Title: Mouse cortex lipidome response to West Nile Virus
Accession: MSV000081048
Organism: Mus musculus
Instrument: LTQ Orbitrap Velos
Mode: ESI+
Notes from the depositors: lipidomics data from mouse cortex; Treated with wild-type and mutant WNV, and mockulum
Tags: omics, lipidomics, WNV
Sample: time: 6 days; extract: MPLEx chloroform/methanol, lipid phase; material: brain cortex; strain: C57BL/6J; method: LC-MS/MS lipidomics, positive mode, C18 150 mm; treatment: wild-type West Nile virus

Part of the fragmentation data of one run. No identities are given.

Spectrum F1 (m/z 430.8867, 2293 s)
414.318 (999), 320.909 (780), 348.317 (461), 318.901 (447), 206.021 (226), 170.082 (69), 208.998 (56), 311.309 (52), 412.991 (36), 292.352 (35), 228.268 (30)

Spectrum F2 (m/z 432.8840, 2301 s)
98.984 (999), 350.242 (519), 416.289 (517), 415.295 (515), 349.248 (448), 210.950 (319), 208.953 (254), 208.070 (245), 206.073 (167), 170.096 (164), 207.076 (143), 348.246 (93), 292.300 (75), 320.919 (70), 322.916 (50), 171.099 (43), 226.253 (41), 293.303 (40), 212.947 (38)

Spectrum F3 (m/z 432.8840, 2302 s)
416.297 (999), 415.294 (900), 320.853 (829), 322.884 (611), 350.221 (494), 349.244 (387), 207.976 (163), 207.026 (133), 170.069 (133), 318.880 (110), 348.316 (99), 206.006 (98), 210.893 (80), 226.249 (55), 208.951 (49), 171.076 (34), 228.262 (34), 292.246 (27), 293.311 (22)

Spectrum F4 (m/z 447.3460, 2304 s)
429.308 (999), 289.182 (676), 141.153 (632), 430.365 (452), 431.188 (381), 307.154 (263), 387.271 (150), 85.106 (142), 411.352 (108), 207.987 (102), 99.126 (100), 359.243 (70), 343.107 (64), 206.192 (60), 391.290 (60), 163.170 (55), 364.301 (54), 319.130 (53), 341.347 (53), 317.329 (51), 247.146 (51), 365.143 (51), 402.680 (47), 308.070 (45), 311.373 (45), 260.173 (44), 405.336 (42), 149.068 (40), 347.361 (39), 167.111 (39), 373.328 (34), 279.187 (34), 222.090 (34), 362.052 (31), 350.361 (30), 413.322 (29)

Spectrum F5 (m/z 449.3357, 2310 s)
431.364 (999), 432.283 (798), 393.075 (392), 389.361 (370), 404.299 (280), 433.161 (250), 403.353 (221), 309.295 (219), 391.310 (196), 183.026 (183), 421.496 (145), 413.357 (136), 295.295 (129), 291.166 (128), 440.378 (123), 283.203 (121), 364.986 (113), 123.100 (109), 375.413 (89), 363.283 (89), 308.233 (87), 323.145 (86), 310.257 (82), 360.878 (77), 377.354 (70), 296.312 (68), 350.156 (68), 179.174 (68), 233.149 (66), 251.179 (63), 328.252 (63), 261.085 (63), 298.305 (61), 224.096 (58), 196.108 (54), 408.199 (54)

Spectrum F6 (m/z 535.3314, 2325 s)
423.207 (999), 479.270 (170), 367.145 (152)

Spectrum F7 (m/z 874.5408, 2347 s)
689.562 (999), 787.525 (762), 856.672 (656), 789.379 (160), 718.938 (136), 505.168 (102), 838.727 (97), 759.565 (94), 815.629 (86), 719.645 (85), 776.744 (84), 814.199 (77), 831.450 (72), 818.433 (70), 525.353 (69), 770.038 (67), 654.421 (63), 283.283 (62), 637.755 (60), 530.601 (58), 763.277 (58), 858.791 (56), 543.595 (47), 547.073 (47), 483.336 (46), 829.620 (45), 488.371 (44), 866.204 (44), 587.601 (42), 703.642 (42), 858.125 (41), 319.250 (41), 265.148 (39), 497.785 (38), 485.440 (36), 618.185 (36)

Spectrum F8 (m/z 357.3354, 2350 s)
339.247 (999), 245.278 (528), 133.073 (250), 285.346 (191), 340.064 (180), 227.159 (115), 315.007 (96), 269.189 (95), 297.146 (94), 267.178 (80), 312.249 (59), 115.046 (55), 163.148 (54), 225.055 (54), 196.942 (47), 322.936 (47), 177.161 (46), 298.790 (44), 330.388 (42), 213.205 (37), 311.222 (37), 171.015 (37), 287.198 (36), 235.277 (35), 263.224 (35), 313.281 (33), 259.249 (32), 278.109 (32), 153.136 (30), 283.198 (30), 270.143 (29), 203.233 (28), 294.113 (28), 165.155 (27), 291.151 (23), 185.167 (23)

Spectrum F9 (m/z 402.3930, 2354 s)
283.263 (999), 118.042 (969), 135.039 (358), 384.332 (288), 330.247 (206), 225.793 (129), 162.095 (127), 384.670 (121), 95.085 (120), 119.097 (119), 259.302 (116), 238.970 (115), 245.160 (107)

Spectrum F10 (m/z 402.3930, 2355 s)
283.244 (999), 357.302 (949), 384.435 (848), 366.328 (622), 118.013 (615), 385.272 (500), 342.213 (359), 367.067 (325), 339.142 (323), 356.382 (276), 294.287 (259), 311.150 (246), 317.054 (243), 276.107 (237), 254.234 (227), 358.190 (209), 313.347 (174), 320.242 (142), 209.023 (125), 218.191 (122), 364.361 (121), 259.121 (121), 290.312 (120), 302.310 (119), 329.325 (110), 343.073 (95), 281.103 (85), 197.050 (83), 192.066 (82), 135.158 (79), 240.192 (74), 266.038 (69), 139.869 (69), 239.102 (67), 279.270 (55), 109.038 (54)

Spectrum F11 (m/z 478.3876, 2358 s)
174.148 (999), 478.394 (682), 149.023 (410), 209.146 (189), 269.761 (171), 242.282 (165), 236.972 (163), 427.790 (163), 329.245 (159), 94.102 (156), 142.908 (138)

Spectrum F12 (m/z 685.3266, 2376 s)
430.075 (999), 429.094 (548), 341.991 (168), 340.872 (137), 356.124 (117), 355.143 (110), 521.271 (66), 667.657 (64), 666.651 (58), 430.740 (52), 639.777 (48), 488.915 (48), 600.526 (45), 222.067 (43), 606.661 (43), 446.115 (40), 553.250 (39), 278.225 (39), 495.102 (38), 594.504 (38), 561.390 (37), 483.376 (37), 395.271 (36), 641.214 (34), 535.301 (33), 503.966 (33), 500.445 (33), 453.354 (29), 400.371 (29), 537.136 (27), 220.864 (27), 319.283 (26), 439.349 (25), 564.458 (25), 620.841 (25), 205.113 (25)

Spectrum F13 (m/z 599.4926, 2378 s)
314.281 (999), 315.264 (730), 312.303 (304), 581.519 (283), 525.606 (238), 311.329 (218), 536.715 (173), 318.178 (158), 269.147 (141), 430.438 (120), 387.334 (117), 268.256 (116), 454.286 (102), 539.310 (94), 298.165 (93), 563.352 (88), 469.398 (86), 557.594 (82), 263.140 (78), 201.153 (77), 344.326 (76), 183.025 (73), 342.282 (71), 511.205 (69), 203.156 (68), 287.316 (67), 535.726 (65), 319.352 (64), 343.344 (63), 561.627 (60), 514.310 (60), 583.589 (59), 368.105 (58), 359.097 (52), 519.569 (52), 457.320 (51)

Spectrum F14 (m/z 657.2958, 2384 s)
622.354 (999), 640.326 (829), 639.596 (233), 638.433 (226), 204.138 (204), 292.047 (182), 274.126 (115), 599.194 (101), 613.288 (87), 454.385 (87), 558.434 (86), 234.086 (79), 647.970 (79), 645.222 (75), 597.259 (75), 635.718 (68), 583.125 (61), 443.245 (55), 371.298 (51), 379.707 (48), 625.725 (44), 569.215 (41), 205.193 (40), 312.195 (38), 211.177 (36), 506.127 (33), 274.902 (33), 527.247 (32), 268.225 (30), 572.472 (29), 303.182 (25), 515.393 (24), 512.963 (23), 553.551 (23), 601.321 (22)

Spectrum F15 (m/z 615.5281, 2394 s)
597.424 (999), 598.515 (433), 573.386 (241), 438.326 (239), 527.515 (234), 443.152 (222), 239.219 (215), 465.038 (189), 321.273 (180), 571.044 (171), 217.201 (171), 555.241 (168), 579.581 (163), 529.156 (161), 348.146 (154), 194.056 (153), 365.316 (153), 357.254 (147), 580.518 (145), 397.179 (138), 359.895 (137), 313.127 (137), 293.183 (133), 519.478 (127), 569.606 (111), 481.418 (92), 567.646 (90), 539.624 (88), 510.303 (82), 558.109 (73), 253.152 (71), 455.183 (68), 499.495 (64), 299.207 (63), 285.111 (62), 473.047 (59)

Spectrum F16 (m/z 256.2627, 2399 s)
238.182 (999), 239.086 (402), 202.209 (219), 214.146 (203), 116.098 (194), 201.159 (183), 220.255 (181), 88.066 (173), 186.237 (147), 228.204 (124), 195.888 (117), 203.103 (111), 213.121 (110), 197.052 (104), 215.839 (92), 174.066 (76), 130.108 (64), 147.041 (52), 167.097 (40), 144.029 (35), 153.030 (31), 158.114 (31), 181.096 (29)

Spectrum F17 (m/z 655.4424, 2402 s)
638.340 (999), 599.373 (465), 637.401 (452), 467.426 (185), 570.344 (160), 573.372 (140), 579.376 (117), 235.152 (110), 563.425 (104), 365.271 (101), 395.845 (89), 412.964 (88), 339.296 (86), 195.105 (86), 617.260 (83), 619.484 (79), 386.937 (79), 561.427 (77), 516.248 (70), 628.017 (63), 640.512 (63), 170.204 (61), 556.449 (60), 253.013 (57), 550.424 (55), 468.920 (55), 377.368 (55), 335.765 (53), 483.429 (53), 595.489 (52), 597.442 (52), 369.260 (47), 577.706 (46), 610.452 (45), 312.159 (45), 583.164 (42)

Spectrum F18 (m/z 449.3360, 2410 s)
431.420 (999), 432.370 (453), 404.188 (376), 395.426 (257), 377.354 (231), 440.324 (205), 389.390 (200), 413.369 (188), 337.200 (184), 290.862 (174), 287.113 (147), 393.302 (119), 366.212 (115), 433.113 (107), 290.162 (101), 383.354 (98), 417.251 (97), 411.197 (78), 381.398 (75), 332.327 (68), 338.266 (68), 405.058 (68), 289.262 (67), 237.053 (66), 154.948 (63), 391.271 (63), 437.767 (62), 175.997 (61), 295.228 (59), 95.097 (56), 184.123 (54), 403.228 (54), 348.853 (52), 360.177 (51), 385.395 (49), 347.349 (49)

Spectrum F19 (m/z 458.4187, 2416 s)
325.290 (999), 458.424 (694), 174.077 (539), 441.328 (131), 440.413 (119), 442.371 (108), 326.264 (62), 156.086 (51), 375.277 (51), 376.287 (48)

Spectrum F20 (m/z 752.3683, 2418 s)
653.618 (999), 183.949 (731), 611.499 (369), 610.376 (360), 654.644 (268), 733.743 (242), 473.357 (205), 692.460 (182), 369.246 (157), 734.635 (155), 572.302 (115), 457.336 (109), 581.729 (103), 639.466 (101), 484.107 (100), 615.420 (97), 691.726 (95), 678.712 (94), 421.316 (94), 735.486 (90), 732.310 (89), 563.775 (87), 629.618 (85), 656.306 (83), 607.200 (80), 666.780 (79), 706.481 (76), 650.618 (75), 513.343 (71), 707.453 (70), 298.833 (70), 447.305 (64), 523.140 (64), 640.634 (62), 635.822 (62), 363.337 (61)

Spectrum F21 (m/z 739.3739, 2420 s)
694.435 (999), 653.993 (564), 598.385 (541), 641.558 (508), 640.556 (491), 183.987 (407), 680.574 (354), 375.357 (347), 695.229 (311), 597.519 (309), 556.509 (273), 693.415 (264), 681.712 (264), 533.555 (242), 612.714 (197), 668.128 (197), 721.516 (196), 619.645 (195), 467.341 (181), 491.191 (179), 348.148 (169), 628.372 (167), 696.477 (167), 577.605 (153), 603.564 (141), 665.352 (139), 613.476 (137), 399.229 (131), 521.373 (128), 505.268 (126), 647.569 (122), 495.454 (121), 432.760 (119), 581.103 (117), 635.476 (117), 618.596 (116)

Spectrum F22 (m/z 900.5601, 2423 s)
813.442 (999), 509.203 (264), 485.202 (169), 286.990 (90), 814.458 (54), 142.948 (53), 567.363 (41), 880.562 (39), 279.835 (39), 391.076 (38), 507.687 (37), 196.139 (35), 801.097 (33), 128.953 (33), 207.954 (33), 282.230 (33), 331.003 (32), 828.320 (32), 439.970 (32), 201.054 (31), 259.028 (31), 606.905 (31), 564.820 (31), 199.142 (29)

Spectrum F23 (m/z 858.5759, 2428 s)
207.998 (999), 673.515 (352), 651.533 (169), 120.966 (166), 110.021 (48), 771.491 (45), 509.202 (40), 184.073 (38), 105.069 (24), 145.102 (23), 95.086 (23)

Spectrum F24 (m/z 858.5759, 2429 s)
673.519 (999), 771.496 (458), 651.693 (189), 760.635 (183), 207.887 (92), 841.027 (29), 691.529 (26), 798.965 (25), 509.423 (22), 674.465 (20)

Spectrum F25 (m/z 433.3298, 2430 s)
289.099 (999), 275.060 (782), 141.071 (653), 127.053 (566), 85.113 (220), 293.133 (208), 307.071 (202), 99.112 (130), 320.916 (124), 323.019 (85), 149.049 (49), 416.366 (33)

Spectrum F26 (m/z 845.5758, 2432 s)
219.174 (999), 184.073 (218), 217.158 (208), 346.174 (105), 260.166 (75), 316.350 (67), 806.994 (57), 755.197 (56), 113.082 (55), 120.037 (53), 466.695 (50), 628.133 (49), 308.911 (49), 205.922 (48), 121.132 (46), 166.795 (46), 149.932 (41)

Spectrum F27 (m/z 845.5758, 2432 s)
564.321 (999), 632.319 (719), 346.143 (356), 219.173 (335), 217.150 (137), 576.263 (129), 688.363 (100), 506.267 (94), 507.220 (84), 461.293 (69), 627.414 (59), 827.609 (54), 659.598 (48), 782.652 (46), 483.412 (45), 758.611 (43), 786.584 (39), 660.562 (34), 760.594 (33), 460.315 (33), 509.126 (33), 203.132 (32), 459.230 (31), 704.637 (29), 787.225 (28), 505.447 (27), 462.547 (27), 823.656 (26), 789.571 (26), 809.626 (26), 757.899 (25), 457.320 (21), 407.403 (21), 687.397 (21)

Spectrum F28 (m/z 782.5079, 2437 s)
219.174 (999), 260.164 (480), 346.175 (323), 303.170 (225), 184.073 (122)

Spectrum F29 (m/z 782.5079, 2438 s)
564.271 (999), 346.132 (439), 260.070 (409), 303.085 (95), 723.449 (42), 219.131 (40), 563.265 (30), 244.035 (22), 641.564 (21)

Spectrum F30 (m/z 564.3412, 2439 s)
219.174 (999), 260.164 (324), 346.175 (280)

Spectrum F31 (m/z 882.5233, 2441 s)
698.504 (999), 623.473 (242), 697.593 (111), 785.605 (56), 696.529 (47), 796.578 (46), 823.481 (27), 825.833 (20)

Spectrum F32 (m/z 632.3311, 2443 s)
576.349 (999), 615.302 (422), 520.040 (387), 228.962 (350), 163.050 (331), 447.350 (312), 464.184 (287), 543.285 (243), 613.462 (240), 547.005 (226), 569.506 (223), 534.564 (212), 572.006 (212), 456.006 (196), 501.544 (189), 413.863 (188), 614.417 (174), 268.140 (162), 550.155 (161), 547.798 (137), 573.461 (134), 500.208 (134), 574.325 (126), 440.375 (123), 458.496 (113), 516.466 (111), 179.018 (106), 341.691 (96), 423.036 (92), 558.653 (90), 557.697 (83), 626.324 (81), 334.365 (81), 570.396 (80), 623.485 (80), 304.185 (72)

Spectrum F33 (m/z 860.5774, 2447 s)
675.554 (999), 773.643 (305), 762.617 (183), 653.620 (143), 860.572 (137), 842.864 (135), 674.612 (108), 772.896 (104), 775.276 (81), 720.504 (70), 801.610 (61), 843.632 (58), 207.985 (57), 673.373 (46), 818.038 (46), 800.224 (43), 511.161 (40), 510.189 (37), 694.126 (36), 642.627 (35), 667.523 (31), 503.476 (30), 550.249 (29), 652.405 (28), 404.282 (27), 664.458 (26), 819.384 (25), 830.935 (25), 522.144 (24), 755.533 (24), 815.410 (24), 698.353 (23), 727.235 (23), 730.161 (23), 850.970 (23), 475.170 (22)

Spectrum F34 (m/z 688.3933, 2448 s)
628.425 (999), 431.184 (778), 433.121 (682), 671.915 (556), 626.269 (493), 645.627 (441), 646.655 (359), 669.674 (324), 630.219 (316), 432.176 (307), 519.661 (293), 656.738 (283), 443.393 (265), 679.930 (253), 671.088 (246), 185.107 (243), 341.055 (238), 372.084 (233), 627.652 (228), 506.063 (227), 600.080 (206), 357.030 (203), 512.421 (175), 386.365 (173), 640.624 (167), 643.718 (152), 348.196 (151), 466.716 (139), 421.988 (138), 349.224 (126), 331.324 (125), 603.056 (121), 419.463 (120), 586.630 (117), 286.113 (116), 406.477 (115)

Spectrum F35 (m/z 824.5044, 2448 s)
824.507 (999), 588.330 (218), 184.073 (212), 369.160 (160), 587.328 (148), 368.157 (140), 219.174 (108), 220.177 (81), 606.341 (79), 164.006 (76), 386.168 (76), 387.171 (74), 768.443 (64), 370.163 (58), 326.156 (49), 605.338 (48), 586.325 (42), 388.174 (36), 325.152 (36), 383.174 (31), 767.442 (30), 603.356 (26), 602.350 (24), 241.156 (23), 382.173 (21), 245.150 (20), 641.445 (20), 282.146 (18), 221.181 (17), 283.148 (15), 270.182 (14), 327.159 (14), 246.154 (14), 152.007 (13), 294.317 (13), 550.274 (13)

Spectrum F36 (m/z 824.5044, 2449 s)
588.350 (999), 587.353 (699), 768.424 (570), 824.499 (416), 606.355 (412), 605.369 (401), 586.439 (220), 767.438 (217), 765.541 (185), 369.194 (182), 368.131 (162), 806.572 (145), 387.216 (117), 386.165 (104), 604.374 (97), 370.096 (97), 382.229 (62), 325.225 (50), 589.443 (50), 383.144 (49), 388.237 (42), 326.149 (37), 603.436 (35), 270.120 (34), 384.283 (34), 766.466 (32), 590.518 (32), 549.341 (29), 241.170 (28), 371.093 (27), 550.357 (27), 781.574 (26), 327.197 (25), 683.511 (24), 482.309 (24), 184.083 (23)

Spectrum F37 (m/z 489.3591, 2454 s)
472.316 (999), 471.352 (596), 350.310 (328), 406.250 (237), 473.294 (186), 388.301 (95), 208.009 (66), 205.990 (43), 351.392 (34), 436.467 (27), 407.282 (22)

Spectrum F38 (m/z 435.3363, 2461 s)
322.881 (999), 324.864 (352), 320.891 (295), 290.152 (277), 276.153 (249), 277.094 (228), 291.173 (208), 418.372 (186), 417.355 (182), 171.147 (175), 127.064 (174), 141.176 (154), 210.938 (118), 142.167 (104), 289.030 (99), 128.131 (88), 309.303 (79), 295.253 (75), 324.173 (72), 154.083 (70), 275.131 (67), 351.068 (57), 375.178 (46), 143.129 (43), 129.111 (42), 99.108 (42), 294.180 (38), 212.882 (33), 208.898 (31), 322.063 (28), 225.103 (24), 293.245 (22), 325.840 (22), 148.987 (21), 308.356 (20)

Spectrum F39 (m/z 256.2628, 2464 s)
238.196 (999), 208.920 (306), 196.029 (260), 123.043 (215), 214.026 (209), 102.054 (202), 130.007 (182), 210.096 (170), 116.093 (156), 221.203 (144), 149.061 (143), 237.295 (143), 200.252 (122), 198.159 (120), 239.078 (114), 129.112 (112), 197.086 (110), 179.227 (100), 186.054 (93), 182.015 (86), 137.161 (84), 166.164 (77), 144.012 (71), 214.936 (60), 156.162 (58), 173.851 (34), 213.137 (32)

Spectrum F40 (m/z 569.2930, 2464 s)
457.168 (999), 401.106 (160), 513.231 (151)
